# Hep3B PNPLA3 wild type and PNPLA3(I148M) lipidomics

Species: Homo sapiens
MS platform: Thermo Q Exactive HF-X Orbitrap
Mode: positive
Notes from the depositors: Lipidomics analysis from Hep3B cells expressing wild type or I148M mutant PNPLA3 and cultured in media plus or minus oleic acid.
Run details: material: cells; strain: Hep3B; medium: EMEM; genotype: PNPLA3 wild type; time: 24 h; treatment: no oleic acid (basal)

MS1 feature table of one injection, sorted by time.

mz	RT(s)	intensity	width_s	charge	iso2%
1667.506	1221	4.7e6	10	1	87
967.880	1221	1.7e6	22	-	-
932.819	1221	1.4e6	7	-	-
282.279	1221	9.8e5	10	-	-
834.755	1222	2.6e6	9	1	-
1641.490	1222	2.6e6	5	1	76
600.468	1222	1.3e6	21	-	-
703.655	1222	1.1e6	20	-	-
1002.848	1223	3.8e6	5	-	-
1757.551	1223	3.6e6	10	1	90
627.534	1223	2.4e6	7	1	-
1783.565	1223	2.1e6	6	1	75
732.550	1223	1.2e6	5	-	-
703.625	1224	5.3e6	29	-	-
956.825	1224	4.6e6	5	1	-
921.729	1224	3.2e6	4	1	-
985.882	1224	2.6e6	28	-	-
964.909	1224	1.4e6	16	-	-
931.814	1225	2.9e6	10	-	-
896.718	1225	2.4e6	10	-	-
883.771	1225	2.2e6	4	-	-
917.832	1225	1.9e6	8	-	-
1426.052	1225	1.8e6	6	-	-
725.687	1225	1.6e6	21	-	-
1451.068	1225	1.3e6	7	-	-
419.315	1225	1.1e6	5	-	-
512.416	1225	9.5e5	16	-	-
893.757	1225	6.4e6	5	1	24
977.835	1225	6.2e6	8	-	-
1745.554	1225	4.9e6	12	1	99
944.823	1225	2.7e6	4	1	-
684.612	1225	2.4e6	22	-	-
909.729	1225	2.0e6	4	-	-
707.605	1225	1.1e6	6	-	-
1693.522	1226	6.1e6	10	1	85
883.715	1226	4.3e6	5	1	37
1029.866	1226	3.1e6	5	-	-
1028.864	1226	2.7e6	5	-	-
870.240	1226	2.7e6	7	-	-
855.425	1226	2.4e6	7	-	-
1725.496	1226	1.9e6	5	-	-
704.629	1226	1.8e6	19	-	-
338.341	1226	9.5e5	14	-	-
215.692	1227	1.8e6	5	-	-
215.698	1227	1.5e6	5	-	-
215.943	1227	1.2e6	4	-	-
218.211	1227	7.4e5	14	-	-
1686.470	1228	5.2e6	5	1	68
591.534	1228	5.0e6	6	1	-
905.834	1228	2.6e6	5	-	-
1712.489	1228	2.3e6	12	1	-
1660.458	1229	4.1e6	5	1	94
214.389	1229	3.0e6	9	-	-
666.601	1229	2.2e6	22	-	-
209.439	1229	1.3e6	5	-	-
701.654	1229	1.1e6	9	-	-
1699.484	1229	1.1e6	11	-	-
217.104	1229	1.0e6	17	-	-
857.699	1230	5.5e6	7	1	32
829.742	1230	3.6e6	7	-	-
843.888	1230	3.3e6	7	-	-
1616.478	1230	1.7e6	4	-	-
209.188	1230	1.5e6	5	-	-
209.194	1230	1.4e6	5	-	-
1634.447	1231	2.1e6	4	1	102
925.858	1231	9.9e5	5	-	-
866.779	1232	5.7e6	4	1	-
1603.476	1232	5.4e6	4	1	75
565.516	1232	5.1e6	9	1	-
831.682	1232	2.7e6	5	-	-
817.544	1232	1.5e6	4	-	-
983.803	1233	3.3e6	4	1	-
909.729	1233	1.2e6	4	-	-
580.536	1233	1.1e6	7	-	-
1005.862	1234	4.5e6	8	1	22
893.756	1234	4.0e6	5	-	-
1771.568	1234	3.2e6	9	1	80
718.645	1234	2.6e6	22	-	-
1797.587	1234	2.2e6	8	1	74
668.616	1234	2.0e6	21	-	-
945.830	1234	1.6e6	4	-	-
1823.600	1234	1.4e6	4	1	-
760.582	1234	1.4e6	20	-	-
1809.582	1234	1.3e6	4	-	-
999.777	1234	1.1e6	4	-	-
853.725	1234	1.1e6	4	-	-
707.606	1234	1.0e6	6	-	-
615.534	1234	9.2e5	5	-	-
973.761	1235	6.7e6	4	1	37
745.656	1235	6.0e6	23	1	20
665.598	1235	4.0e6	179	-	-
1888.636	1235	3.9e6	4	-	-
935.806	1235	3.5e6	4	-	-
679.566	1235	2.8e6	4	-	-
944.293	1235	2.7e6	4	-	-
961.487	1235	2.7e6	4	-	-
994.880	1235	2.4e6	4	1	-
729.657	1235	2.2e6	12	-	-
759.672	1235	2.1e6	21	1	-
945.280	1235	1.7e6	4	-	-
